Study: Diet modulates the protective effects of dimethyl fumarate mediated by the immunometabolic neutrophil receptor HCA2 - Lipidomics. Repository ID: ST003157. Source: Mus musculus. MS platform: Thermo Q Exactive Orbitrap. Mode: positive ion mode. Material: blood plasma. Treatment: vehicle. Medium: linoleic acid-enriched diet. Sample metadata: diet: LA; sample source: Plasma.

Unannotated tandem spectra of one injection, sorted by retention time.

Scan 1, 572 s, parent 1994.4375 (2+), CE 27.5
[806.573, 100]
[623.504, 86]
[647.506, 85]
[830.571, 62]
[831.577, 60]
[747.505, 53]
[648.509, 51]
[807.578, 50]
[780.545, 49]
[808.577, 42]
[3585.208, 41]
[771.501, 39]
[748.506, 37]
[3943.810, 36]
[597.492, 35]
[3868.454, 34]
[775.604, 32]
[736.354, 30]
[716.523, 28]
[832.578, 28]
[624.512, 27]
[595.434, 27]
[1600.446, 26]
[894.649, 26]
[853.428, 25]
[772.502, 25]
[290.888, 21]

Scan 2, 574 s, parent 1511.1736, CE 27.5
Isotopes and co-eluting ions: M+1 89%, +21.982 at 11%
[184.074, 100]
[125.000, 3]
[758.572, 2]
[753.619, 2]
[198.090, 2]

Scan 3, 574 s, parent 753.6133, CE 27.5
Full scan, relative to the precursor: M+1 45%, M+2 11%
[184.074, 100]
[86.097, 4]
[125.000, 1]

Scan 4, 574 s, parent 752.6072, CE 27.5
[184.074, 100]
[86.097, 4]
[125.000, 1]

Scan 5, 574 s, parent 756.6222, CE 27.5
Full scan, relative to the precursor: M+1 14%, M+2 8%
[184.074, 100]
[185.078, 33]
[186.078, 25]
[86.097, 5]
[187.082, 3]
[87.100, 1]
[125.000, 1]
[91.954, 1]

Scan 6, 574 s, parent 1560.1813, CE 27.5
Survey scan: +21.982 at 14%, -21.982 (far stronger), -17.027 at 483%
[184.074, 100]
[146.982, 4]
[125.000, 3]
[623.506, 3]
[808.589, 3]
[592.535, 3]
[752.609, 2]
[716.533, 2]
[748.499, 2]
[198.090, 2]
[624.505, 1]
[593.532, 1]

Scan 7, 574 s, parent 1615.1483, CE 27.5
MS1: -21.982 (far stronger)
[184.074, 100]
[647.503, 31]
[146.982, 24]
[623.505, 19]
[648.510, 18]
[771.505, 16]
[624.509, 13]
[747.503, 9]
[1536.007, 8]
[806.570, 7]
[830.575, 7]
[772.501, 6]
[748.498, 6]
[745.355, 5]
[815.113, 5]
[807.586, 5]
[396.537, 5]
[449.223, 5]
[125.000, 4]
[225.513, 3]
[169.693, 3]

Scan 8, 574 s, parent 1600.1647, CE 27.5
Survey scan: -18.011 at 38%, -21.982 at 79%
[184.074, 100]
[125.000, 3]
[792.599, 3]
[709.311, 3]
[259.822, 2]
[335.482, 2]
[442.863, 2]
[312.499, 2]
[184.098, 2]
[198.089, 2]
[195.815, 2]
[146.982, 2]
[207.381, 2]
[168.712, 2]

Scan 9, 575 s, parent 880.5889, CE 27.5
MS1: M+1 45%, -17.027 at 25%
[91.951, 100]
[89.060, 26]
[309.280, 23]
[133.086, 21]
[120.947, 10]

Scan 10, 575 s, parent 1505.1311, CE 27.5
[184.074, 100]
[125.000, 3]
[185.077, 3]
[198.090, 2]
[753.610, 2]
[104.108, 1]

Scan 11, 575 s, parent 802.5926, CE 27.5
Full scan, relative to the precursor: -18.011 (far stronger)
[184.074, 100]
[86.097, 4]
[91.954, 3]
[335.974, 1]
[522.345, 1]
[381.701, 1]
[163.116, 1]

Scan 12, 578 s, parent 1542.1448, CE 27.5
[184.074, 100]
[125.000, 3]
[784.590, 2]
[758.574, 2]
[198.090, 2]
[185.078, 1]

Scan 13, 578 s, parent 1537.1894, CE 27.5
[184.074, 100]
[125.000, 3]
[753.617, 2]
[784.584, 2]
[198.090, 1]

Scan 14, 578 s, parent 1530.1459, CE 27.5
[184.074, 100]
[125.000, 3]
[784.589, 2]
[746.572, 2]
[198.089, 2]

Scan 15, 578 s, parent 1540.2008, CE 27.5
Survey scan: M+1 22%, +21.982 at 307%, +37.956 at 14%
[184.074, 100]
[185.077, 15]
[186.078, 4]
[125.000, 4]
[198.089, 1]
[786.591, 1]

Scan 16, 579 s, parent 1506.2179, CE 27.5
[184.074, 100]
[753.615, 4]
[125.000, 3]
[185.077, 2]
[198.089, 2]

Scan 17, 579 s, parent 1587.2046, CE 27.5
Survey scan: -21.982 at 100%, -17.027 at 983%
[184.074, 100]
[834.611, 3]
[125.000, 3]
[753.621, 2]
[198.090, 2]

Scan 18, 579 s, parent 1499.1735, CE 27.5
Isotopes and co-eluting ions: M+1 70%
[184.074, 100]
[125.000, 3]
[753.610, 2]
[746.567, 2]
[198.091, 1]

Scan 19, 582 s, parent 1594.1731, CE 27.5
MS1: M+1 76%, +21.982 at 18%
[184.074, 100]
[185.077, 4]
[125.000, 3]
[784.586, 2]
[810.600, 2]
[198.089, 2]

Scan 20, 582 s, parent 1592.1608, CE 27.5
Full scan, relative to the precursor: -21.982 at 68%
[184.074, 100]
[808.587, 3]
[125.000, 2]
[784.585, 2]
[198.090, 2]

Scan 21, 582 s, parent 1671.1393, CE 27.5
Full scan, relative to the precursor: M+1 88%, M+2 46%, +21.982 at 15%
[184.074, 100]
[125.000, 3]
[784.587, 3]

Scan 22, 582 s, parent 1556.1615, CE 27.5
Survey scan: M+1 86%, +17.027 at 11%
[184.074, 100]
[125.000, 3]
[185.078, 2]
[198.089, 2]
[746.577, 1]

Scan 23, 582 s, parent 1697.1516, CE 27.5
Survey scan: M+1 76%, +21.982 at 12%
[184.074, 100]
[185.078, 5]
[125.000, 4]
[810.611, 2]

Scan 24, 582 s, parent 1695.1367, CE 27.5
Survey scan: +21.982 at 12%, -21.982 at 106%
[184.074, 100]
[623.505, 6]
[624.505, 6]
[146.982, 5]
[808.586, 4]
[747.496, 3]
[125.000, 3]
[748.500, 2]
[625.513, 2]
[806.568, 2]
[807.577, 2]
[601.519, 2]
[841.487, 1]
[1456.132, 1]
[1045.605, 1]
[602.531, 1]
[1231.150, 1]
[376.205, 1]
[578.354, 1]

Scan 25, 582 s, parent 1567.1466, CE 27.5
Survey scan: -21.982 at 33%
[184.074, 100]
[185.077, 5]
[125.000, 2]
[198.090, 2]
[784.596, 1]
[808.592, 1]

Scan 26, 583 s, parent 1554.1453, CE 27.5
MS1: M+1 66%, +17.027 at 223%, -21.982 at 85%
[184.074, 100]
[185.077, 3]
[125.000, 2]
[808.588, 2]
[623.504, 2]
[198.089, 1]
[146.982, 1]
[1506.405, 1]
[1441.688, 1]
[1084.295, 1]
[279.634, 1]
[1440.660, 1]
[865.958, 1]
[593.820, 1]
[950.002, 1]

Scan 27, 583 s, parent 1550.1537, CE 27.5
[184.074, 100]
[185.078, 6]
[125.000, 3]
[198.090, 2]
[766.581, 1]

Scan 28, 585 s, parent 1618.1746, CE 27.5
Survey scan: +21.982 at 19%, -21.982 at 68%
[184.074, 100]
[125.000, 3]
[198.090, 2]
[146.982, 2]
[649.522, 2]
[834.608, 1]
[624.510, 1]
[784.594, 1]
[808.586, 1]
[623.505, 1]
[650.526, 1]

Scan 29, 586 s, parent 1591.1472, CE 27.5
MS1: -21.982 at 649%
[623.503, 100]
[184.074, 73]
[146.982, 56]
[624.508, 56]
[747.495, 35]
[806.570, 32]
[748.502, 28]
[807.574, 21]
[601.521, 20]
[649.520, 13]
[198.090, 12]
[597.492, 11]
[602.529, 11]
[780.559, 6]
[773.512, 6]
[598.495, 5]
[125.000, 5]
[791.844, 5]
[185.077, 4]
[509.572, 4]
[608.083, 4]
[482.704, 4]
[285.870, 3]
[201.514, 3]
[218.196, 3]
[114.937, 2]
[130.704, 2]

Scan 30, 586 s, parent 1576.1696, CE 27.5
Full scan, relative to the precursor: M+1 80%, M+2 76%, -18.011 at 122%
[184.074, 100]
[146.982, 5]
[623.508, 5]
[125.000, 3]
[1499.455, 3]
[198.091, 3]
[406.017, 2]
[585.492, 2]
[266.201, 2]
[501.624, 2]
[181.234, 2]
[149.813, 2]
[144.647, 1]
[120.993, 1]
[129.931, 1]

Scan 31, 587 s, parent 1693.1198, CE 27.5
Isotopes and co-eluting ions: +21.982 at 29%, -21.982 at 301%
[623.502, 100]
[747.497, 48]
[146.982, 39]
[806.563, 30]
[601.528, 18]
[184.074, 17]
[649.525, 10]
[624.508, 9]
[367.903, 8]
[1193.203, 8]
[442.605, 7]
[329.178, 6]
[217.940, 6]
[205.479, 5]
[133.576, 5]

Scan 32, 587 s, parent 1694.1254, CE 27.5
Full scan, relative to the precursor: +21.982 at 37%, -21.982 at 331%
[623.504, 100]
[747.502, 52]
[146.982, 49]
[624.506, 42]
[806.571, 38]
[184.074, 35]
[748.503, 29]
[807.577, 22]
[601.524, 19]
[623.594, 12]
[837.997, 12]
[1642.758, 11]
[1597.122, 11]
[773.520, 10]
[323.730, 9]
[331.463, 8]
[312.530, 8]
[297.317, 7]
[241.113, 6]
[137.870, 6]
[117.512, 4]

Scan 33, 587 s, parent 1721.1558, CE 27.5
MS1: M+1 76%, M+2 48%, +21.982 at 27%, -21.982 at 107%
[184.074, 100]
[649.522, 14]
[650.521, 12]
[146.982, 10]
[1325.327, 8]
[1393.472, 7]
[1532.871, 7]
[773.507, 6]
[1212.473, 6]
[359.221, 5]
[413.128, 5]
[235.908, 4]
[288.279, 4]
[142.386, 3]
[125.000, 3]
[118.742, 3]

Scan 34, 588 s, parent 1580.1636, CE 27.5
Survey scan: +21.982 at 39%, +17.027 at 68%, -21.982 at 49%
[184.074, 100]
[146.982, 5]
[623.503, 4]
[124.999, 3]
[198.089, 3]
[796.592, 2]
[784.586, 2]
[649.516, 2]
[747.501, 2]
[612.501, 2]
[624.511, 2]
[184.098, 1]
[625.507, 1]
[983.330, 1]
[655.036, 1]
[969.982, 1]
[629.950, 1]

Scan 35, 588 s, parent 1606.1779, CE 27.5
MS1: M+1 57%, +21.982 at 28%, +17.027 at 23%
[184.074, 100]
[146.982, 5]
[623.507, 5]
[649.523, 3]
[185.077, 3]
[125.000, 3]
[198.090, 3]
[650.529, 2]
[624.506, 2]
[796.595, 2]
[1106.522, 2]
[794.577, 2]
[233.604, 1]
[186.194, 1]
[159.656, 1]
[149.571, 1]

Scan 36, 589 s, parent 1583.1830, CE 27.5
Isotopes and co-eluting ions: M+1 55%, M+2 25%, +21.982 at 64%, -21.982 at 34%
[184.074, 100]
[185.077, 9]
[146.982, 4]
[125.000, 3]
[647.502, 2]
[1146.740, 2]
[198.090, 2]
[623.508, 2]
[607.951, 2]
[375.838, 2]
[186.589, 1]
[182.960, 1]
[190.929, 1]
[203.405, 1]
[177.457, 1]
[164.953, 1]

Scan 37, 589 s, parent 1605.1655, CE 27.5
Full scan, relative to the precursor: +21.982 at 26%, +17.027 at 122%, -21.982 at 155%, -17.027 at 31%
[184.074, 100]
[146.982, 27]
[649.522, 15]
[623.510, 14]
[528.348, 10]
[624.503, 9]
[1235.430, 7]
[625.511, 6]
[185.077, 6]
[611.503, 6]
[773.510, 6]
[602.520, 6]
[1152.316, 6]
[394.622, 5]
[1494.566, 5]
[650.527, 5]
[756.137, 5]
[612.504, 5]
[507.399, 5]
[249.940, 4]
[315.761, 4]
[301.055, 4]
[270.281, 4]
[124.999, 3]
[167.783, 3]

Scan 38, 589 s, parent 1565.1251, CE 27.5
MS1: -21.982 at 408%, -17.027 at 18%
[184.074, 100]
[146.982, 19]
[597.479, 17]
[623.502, 17]
[624.509, 13]
[747.496, 11]
[185.077, 10]
[721.484, 8]
[780.559, 8]
[598.491, 7]
[781.564, 6]
[198.089, 5]
[806.575, 5]
[807.565, 5]
[748.511, 5]
[722.490, 5]
[575.502, 4]
[395.366, 4]
[717.212, 4]
[476.352, 3]
[307.595, 3]
[202.579, 3]
[335.115, 3]
[125.000, 2]
[137.626, 2]
[136.678, 2]
[122.752, 2]
[125.750, 2]

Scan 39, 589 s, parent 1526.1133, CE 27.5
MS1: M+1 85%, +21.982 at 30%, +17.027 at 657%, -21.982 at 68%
[184.074, 100]
[146.982, 5]
[185.077, 4]
[125.000, 3]
[904.508, 3]
[1079.241, 3]
[134.883, 3]
[522.332, 3]
[766.110, 3]
[400.604, 3]
[131.763, 3]
[126.618, 2]
[129.338, 2]
[263.701, 2]
[126.899, 2]

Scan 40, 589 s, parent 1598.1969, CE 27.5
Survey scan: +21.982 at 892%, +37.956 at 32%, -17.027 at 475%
[184.074, 100]
[146.981, 13]
[623.504, 12]
[185.077, 11]
[747.505, 8]
[649.521, 8]
[806.583, 6]
[186.077, 6]
[684.040, 6]
[269.387, 5]
[423.126, 4]
[228.048, 4]
[241.608, 4]
[192.386, 4]
